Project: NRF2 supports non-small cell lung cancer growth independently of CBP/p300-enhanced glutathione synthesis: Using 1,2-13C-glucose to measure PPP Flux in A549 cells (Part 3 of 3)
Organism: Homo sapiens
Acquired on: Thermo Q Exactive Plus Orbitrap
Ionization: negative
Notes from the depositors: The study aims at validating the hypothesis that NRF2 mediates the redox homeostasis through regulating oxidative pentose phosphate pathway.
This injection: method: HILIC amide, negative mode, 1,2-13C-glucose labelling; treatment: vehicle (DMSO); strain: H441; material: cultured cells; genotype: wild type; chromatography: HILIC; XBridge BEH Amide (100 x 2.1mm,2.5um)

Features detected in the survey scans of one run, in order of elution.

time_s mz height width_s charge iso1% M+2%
216 132.928 5.0e5 4 - - -
216 214.048 2.9e6 3 1 7 9
216 174.992 1.0e6 5 - - -
216 130.962 8.5e5 1 - - -
217 280.908 2.4e6 5 - - -
217 172.985 1.8e6 5 1 7 10
217 196.946 1.1e6 5 - - -
217 381.972 3.4e5 2 - - -
217 282.906 3.2e5 4 - - -
217 302.065 1.5e6 2 1 12 8
217 448.831 7.9e5 4 1 13 30
217 386.026 3.2e5 2 - - -
217 364.870 1.5e6 4 1 7 -
217 294.924 9.0e5 6 - - -
218 378.885 1.1e6 5 1 8 23
218 289.102 8.6e5 2 1 18 -
218 462.847 7.3e5 4 - - -
218 371.047 6.7e5 2 1 19 11
218 532.792 6.1e5 4 - - -
218 546.808 6.0e5 4 - - -
218 455.009 3.6e5 2 - - -
218 630.770 3.5e5 4 - - -
218 226.936 2.6e6 3 1 6 13
218 492.837 1.6e6 3 1 10 36
218 324.914 1.6e6 5 - - -
218 660.760 7.8e5 3 1 14 49
218 744.721 3.9e5 3 - - -
218 590.814 3.8e5 2 - - -
218 616.754 3.4e5 4 - - -
218 408.875 2.1e6 3 1 9 30
218 646.744 2.0e6 3 1 13 56
218 576.798 1.5e6 3 1 13 51
218 130.050 1.4e6 1 1 15 -
218 730.706 9.0e5 2 1 17 55
218 120.927 5.0e5 4 - - -
218 326.912 3.6e5 5 - - -
218 814.667 3.5e5 2 - - -
218 562.782 3.9e6 3 1 10 46
218 632.728 2.1e6 3 1 13 56
218 118.930 1.8e6 4 - - -
218 716.690 9.2e5 3 1 14 62
218 384.840 5.6e5 2 - - -
218 468.802 5.0e5 2 - - -
218 300.878 4.3e5 3 - - -
218 286.854 3.8e5 3 - - -
218 566.779 3.6e5 3 - - -
218 636.725 3.4e5 2 - - -
218 650.741 3.1e5 2 - - -
219 552.764 5.4e5 2 - - -
219 214.012 5.1e5 2 - - -
219 130.050 2.7e6 2 1 8 30
219 88.039 8.8e5 10 1 8 -
219 135.067 8.6e5 2 - - -
219 111.019 1.1e6 12 - - -
220 389.058 5.1e5 2 - - -
220 307.112 1.4e6 2 1 18 -
220 201.124 4.3e5 2 - - -
220 231.135 4.1e5 2 - - -
221 114.935 1.0e6 1 - - -
221 210.962 3.9e5 4 - - -
221 309.113 6.3e5 3 - - -
221 163.051 3.9e5 5 - - -
221 187.108 3.3e5 3 - - -
221 422.891 3.2e5 4 - - -
221 392.901 3.2e5 3 - - -
221 160.061 3.8e6 3 1 8 9
221 308.940 5.0e5 4 - - -
222 71.013 1.6e6 4 1 8 26
222 179.055 3.5e6 5 1 8 -
222 217.119 1.6e6 2 1 11 -
222 115.030 6.4e5 4 - - -
222 157.011 3.8e5 8 - - -
222 113.023 1.4e6 4 1 12 -
222 271.095 6.3e5 4 - - -
222 288.073 3.8e5 2 - - -
222 88.003 3.7e6 1 1 2 -
222 181.062 1.7e6 4 - - -
222 119.034 1.5e6 7 1 9 -
222 152.995 1.4e6 2 - - -
222 101.023 1.4e6 5 1 11 -
222 212.023 8.8e5 2 1 9 -
222 214.029 7.0e5 2 1 25 -
222 171.965 6.8e5 2 - - -
222 224.978 6.7e5 9 - - -
222 102.018 6.1e5 2 - - -
222 131.034 4.1e5 4 1 18 -
222 144.066 4.1e5 3 - - -
222 222.098 3.1e5 2 - - -
223 75.007 1.7e6 2 - - -
223 61.017 1.5e6 2 - - -
223 116.927 1.2e6 2 - - -
223 161.045 8.1e5 5 1 9 -
223 148.051 6.8e5 1 - - -
223 269.088 6.4e5 4 - - -
223 213.008 5.2e5 2 - - -
223 199.072 4.8e5 2 - - -
223 211.001 4.5e5 2 - - -
223 215.014 4.1e5 2 - - -
223 142.050 3.2e5 2 - - -
223 114.935 2.2e6 3 - - -
223 212.004 8.4e5 2 - - -
223 115.039 6.9e5 11 - - -
223 185.980 5.5e5 2 - - -
223 266.088 4.1e5 3 - - -
223 157.086 3.8e5 14 - - -
223 116.933 9.6e5 9 - - -
224 74.023 1.2e6 2 - - -
224 98.023 1.1e6 3 1 8 12
224 328.107 9.0e5 3 1 18 -
224 326.109 5.4e5 2 1 20 -
224 330.114 4.4e5 4 - - -
224 121.041 3.4e5 3 - - -
224 328.116 3.1e5 2 - - -
224 116.034 2.0e6 3 1 6 16
224 331.055 9.8e5 2 1 17 42
224 228.049 8.0e5 3 1 14 18
224 104.034 4.8e5 2 - - -
224 230.007 1.4e6 2 1 10 15
224 214.033 1.2e6 2 - - -
224 244.023 8.8e5 3 1 9 17
224 130.957 8.4e5 6 - - -
224 274.034 3.5e5 2 - - -
224 140.985 3.3e5 10 - - -
224 172.957 3.1e5 8 - - -
225 168.988 3.0e6 8 - - -
225 61.017 2.3e6 1 - - -
225 216.031 1.1e6 3 1 7 -
225 320.092 4.6e5 4 - - -
225 232.005 1.8e6 4 1 5 7
225 246.021 1.2e6 5 1 9 11
226 230.047 7.4e5 4 - - -
226 128.003 5.6e5 9 - - -
226 199.037 3.9e5 2 - - -
226 229.083 3.3e5 2 - - -
226 171.027 3.0e5 8 - - -
227 116.071 1.2e6 3 - - -
227 114.935 1.7e6 1 - - -
227 65.013 1.4e6 9 - - -
227 129.037 1.1e6 1 - - -
227 187.001 3.1e5 9 - - -
228 142.019 1.0e6 7 - - -
228 263.097 5.8e5 6 1 17 -
228 420.933 3.6e5 6 - - -
228 144.978 3.1e5 10 - - -
228 256.023 3.0e5 2 - - -
228 61.017 3.0e6 1 - - -
228 211.996 2.4e6 2 1 8 8
228 210.038 2.0e6 2 1 9 5
228 196.022 1.6e6 2 1 8 -
228 295.034 9.8e5 2 1 11 -
228 279.060 4.0e5 1 - - -
229 226.012 3.3e6 2 1 9 7
229 238.994 7.7e5 5 - - -
229 156.983 4.1e5 5 - - -
229 352.945 1.3e6 5 - - -
229 338.929 1.2e6 6 1 9 18
229 322.955 7.5e5 6 - - -
229 240.952 7.1e5 7 - - -
229 450.922 3.9e5 3 - - -
229 436.906 3.9e5 5 - - -
229 157.053 3.8e5 2 - - -
229 336.971 7.1e5 5 1 15 -
229 156.997 4.0e5 6 - - -
229 65.013 2.4e6 1 - - -
229 114.935 2.0e6 1 - - -
229 254.968 1.1e6 5 1 7 14
229 265.075 6.5e5 1 - - -
229 112.050 5.3e5 10 - - -
230 227.077 1.1e6 1 - - -
230 126.010 9.4e5 2 - - -
230 119.016 9.3e5 7 - - -
230 229.084 4.5e5 1 - - -
230 221.030 3.5e5 5 - - -
230 153.066 4.6e6 1 1 14 -
230 310.114 2.2e6 1 - - -
230 291.006 1.6e6 1 - - -
230 191.994 1.3e6 4 - - -
230 273.110 1.1e6 1 - - -
230 330.123 1.1e6 1 - - -
230 312.121 9.2e5 2 1 18 -
230 298.151 9.1e5 1 - - -
230 271.103 8.8e5 1 - - -
230 275.032 5.7e5 1 - - -
230 251.995 4.9e5 1 - - -
230 332.129 4.2e5 1 - - -
230 330.114 3.2e5 1 - - -
230 155.073 4.3e6 1 1 13 14
230 310.106 1.0e6 2 - - -
230 308.093 2.2e6 2 - - -
230 132.029 8.7e5 2 - - -
230 171.065 6.9e5 2 - - -
230 203.103 3.8e5 1 - - -
231 558.989 4.0e5 1 - - -
231 125.956 3.6e5 3 - - -
231 199.170 3.4e5 4 - - -
231 537.007 4.0e6 2 1 14 25
231 499.052 3.4e6 2 1 14 16
231 81.952 1.2e6 3 - - -
231 106.980 1.2e6 1 - - -
231 411.993 6.5e5 2 - - -
231 334.081 5.4e5 2 - - -
231 250.020 5.1e5 1 - - -
231 94.979 4.7e5 3 - - -
231 280.988 4.6e5 2 - - -
231 126.048 4.6e5 2 - - -
231 368.981 4.3e5 2 - - -
231 121.028 3.9e5 14 - - -
231 61.987 3.9e5 3 - - -
231 521.034 3.1e5 1 - - -
231 125.003 4.2e6 3 - - -
231 449.949 3.1e6 2 1 9 21
231 574.963 2.0e6 2 - - -
231 433.975 7.6e5 2 - - -
231 576.960 7.1e5 2 - - -
231 347.044 6.2e5 2 - - -
231 288.067 5.8e5 2 - - -
231 699.978 5.4e5 2 - - -
231 374.037 4.3e5 2 - - -
231 171.102 3.8e5 16 - - -
231 737.934 3.2e5 2 - - -
231 213.149 3.1e5 4 - - -
232 612.919 1.1e6 2 - - -
232 80.964 4.7e5 2 - - -
232 119.034 4.3e6 2 1 8 30
232 311.115 3.5e6 2 - - -
232 168.989 2.8e6 5 - - -
232 212.979 1.2e6 12 - - -
232 106.980 1.1e6 1 - - -
232 304.071 1.1e6 2 - - -
232 384.955 1.0e6 3 - - -
232 273.000 5.7e5 3 - - -
232 290.972 4.4e5 2 - - -
232 533.910 3.8e5 3 - - -
232 144.029 3.5e5 2 - - -
232 115.030 4.6e6 1 - - -
232 303.179 3.4e6 1 - - -
232 362.137 3.4e6 1 - - -
232 206.010 2.5e6 4 - - -
232 271.095 2.4e6 1 - - -
232 146.081 2.1e6 1 - - -
232 187.108 1.7e6 2 - - -
232 217.039 1.3e6 2 - - -
232 330.114 1.3e6 1 - - -
232 273.101 1.2e6 2 - - -
232 343.037 1.1e6 1 - - -
232 367.174 1.1e6 1 - - -
232 482.932 9.2e5 2 - - -
232 547.926 7.3e5 2 - - -
232 95.980 7.1e5 2 - - -
232 468.917 6.7e5 2 - - -
232 370.939 6.0e5 2 - - -
232 296.135 5.5e5 1 - - -
232 209.966 5.4e5 3 - - -
232 87.007 5.4e5 3 - - -
232 60.019 4.7e5 2 - - -
232 219.036 3.8e5 2 - - -
232 73.019 3.2e6 2 - - -
232 71.013 2.9e6 2 - - -
232 145.041 2.4e6 2 - - -
232 227.068 2.4e6 2 - - -
232 279.042 2.3e6 1 - - -
232 101.023 2.3e6 6 - - -
232 117.048 2.3e6 1 - - -
232 103.030 2.0e6 3 - - -
232 179.055 1.9e6 2 - - -
232 232.105 1.5e6 2 - - -
232 319.961 1.1e6 2 - - -
232 86.032 1.0e6 2 - - -
232 167.082 1.0e6 1 - - -
232 133.041 9.7e5 2 - - -
232 97.019 5.7e5 2 - - -
232 123.059 5.1e5 2 - - -
232 132.037 4.6e5 1 - - -
232 72.016 4.2e5 2 - - -
232 161.045 4.0e5 4 - - -
232 102.027 3.7e5 2 - - -
232 197.939 3.6e5 3 - - -
232 151.051 3.1e5 2 - - -
233 163.051 4.6e6 2 - - -
233 114.055 2.4e6 1 - - -
233 417.939 2.0e6 1 - - -
233 61.025 1.6e6 2 - - -
233 92.042 1.5e6 2 - - -
233 185.093 1.5e6 2 - - -
233 93.048 1.3e6 2 - - -
233 241.084 1.1e6 2 - - -
233 198.074 9.8e5 1 - - -
233 73.025 9.6e5 2 - - -
233 105.048 8.3e5 2 - - -
233 113.023 7.6e5 2 - - -
233 60.019 7.1e5 1 - - -
233 72.019 6.5e5 2 - - -
233 74.031 6.2e5 2 - - -
233 130.930 6.1e5 1 - - -
233 104.042 5.7e5 3 - - -
233 168.089 4.7e5 2 - - -
233 85.028 4.7e5 1 - - -
233 419.936 4.5e5 1 - - -
233 185.118 4.3e5 3 - - -
233 148.065 4.2e5 1 - - -
233 283.077 4.0e5 1 - - -
233 118.054 3.9e5 1 - - -
233 98.031 3.6e5 2 - - -
233 389.907 3.0e5 2 - - -
233 263.097 3.0e5 3 - - -
233 214.048 4.3e6 3 1 8 -
233 130.086 4.3e6 5 - - -
233 61.017 3.3e6 4 - - -
233 200.032 1.6e6 3 - - -
233 403.923 1.3e6 2 - - -
233 264.028 8.7e5 3 - - -
233 246.121 7.4e5 2 - - -
233 515.915 6.5e5 2 - - -
233 501.900 5.7e5 2 - - -
233 218.022 5.5e5 3 - - -
233 87.035 4.7e5 2 - - -
233 405.921 3.2e5 1 - - -
233 278.044 1.9e6 3 - - -
233 166.076 5.2e5 3 - - -
233 410.003 3.2e5 5 - - -
234 61.017 3.1e6 2 - - -
234 277.027 3.6e5 2 - - -
234 134.046 1.9e6 7 - - -
234 118.930 3.7e5 6 - - -
234 301.163 3.3e5 2 - - -
234 156.982 1.0e6 4 - - -
235 196.058 1.1e6 2 - - -
235 157.052 8.7e5 3 - - -
235 118.068 4.7e5 4 - - -
235 216.046 4.0e5 5 - - -
235 182.043 3.4e5 2 - - -
235 407.987 3.0e6 3 - - -
235 393.971 1.6e6 3 1 13 -
235 310.010 1.3e6 3 1 22 15
235 267.075 9.4e5 2 - - -
235 295.994 6.5e5 3 - - -
235 142.968 5.7e5 2 - - -
235 589.926 5.6e5 3 - - -
235 379.956 3.8e5 3 - - -
235 491.949 1.2e6 3 1 17 -
235 296.126 5.8e5 3 - - -
235 409.984 5.3e5 4 1 21 -
235 189.007 3.5e5 6 - - -
235 115.058 4.4e6 3 - - -
235 505.964 2.2e6 3 1 15 19
235 603.942 8.4e5 3 1 21 37
235 187.001 5.6e5 9 - - -
236 408.991 4.7e5 3 - - -
236 395.969 3.1e5 3 - - -
236 156.983 2.1e6 5 - - -
236 133.040 5.6e5 2 - - -
236 157.003 3.4e5 3 - - -
236 422.891 3.4e6 6 - - -
236 157.055 2.1e6 2 - - -
236 226.936 1.2e6 7 - - -
236 522.866 6.1e5 6 - - -
236 551.901 5.0e5 6 - - -
236 156.978 4.9e5 7 - - -
236 701.919 3.8e5 4 - - -
236 170.997 3.3e5 2 - - -
237 324.914 3.9e6 7 1 7 -
237 632.861 2.8e6 6 - - -
237 549.902 1.3e6 6 - - -
237 139.974 1.2e6 8 - - -
237 355.946 9.6e5 6 - - -
237 618.845 9.6e5 6 1 24 46
237 730.838 9.1e5 5 1 17 52
237 647.880 7.0e5 5 - - -
237 60.990 4.4e5 3 - - -
237 440.903 4.0e5 5 - - -
237 506.852 3.7e5 5 - - -
237 538.880 3.1e5 6 - - -
237 116.042 5.5e5 2 - - -
237 344.098 4.2e5 3 - - -
237 134.942 3.3e5 5 - - -
237 132.945 9.5e5 8 - - -
237 73.025 5.1e5 3 - - -
238 143.977 3.1e6 5 - - -
238 716.822 3.8e5 5 - - -
238 95.979 3.6e5 2 - - -
238 550.897 3.4e6 6 - - -
238 520.868 1.6e6 6 1 12 -
238 634.859 1.5e6 5 - - -
238 424.889 9.6e5 7 - - -
238 552.895 5.4e5 6 - - -
238 310.898 5.2e5 7 - - -
238 60.990 4.7e5 3 - - -
238 439.908 4.7e5 6 - - -
238 97.976 3.6e5 8 - - -
238 423.894 3.3e5 6 - - -
238 646.876 4.5e6 5 - - -
238 340.927 4.0e6 7 1 10 8
238 648.875 1.9e6 5 1 19 20
238 744.854 1.3e6 4 1 19 42
238 326.911 9.8e5 7 - - -
238 454.918 9.4e5 5 - - -
238 633.864 6.2e5 5 - - -
238 408.875 5.1e5 5 - - -
238 339.933 1.6e6 7 - - -
239 116.071 4.7e6 1 - - -
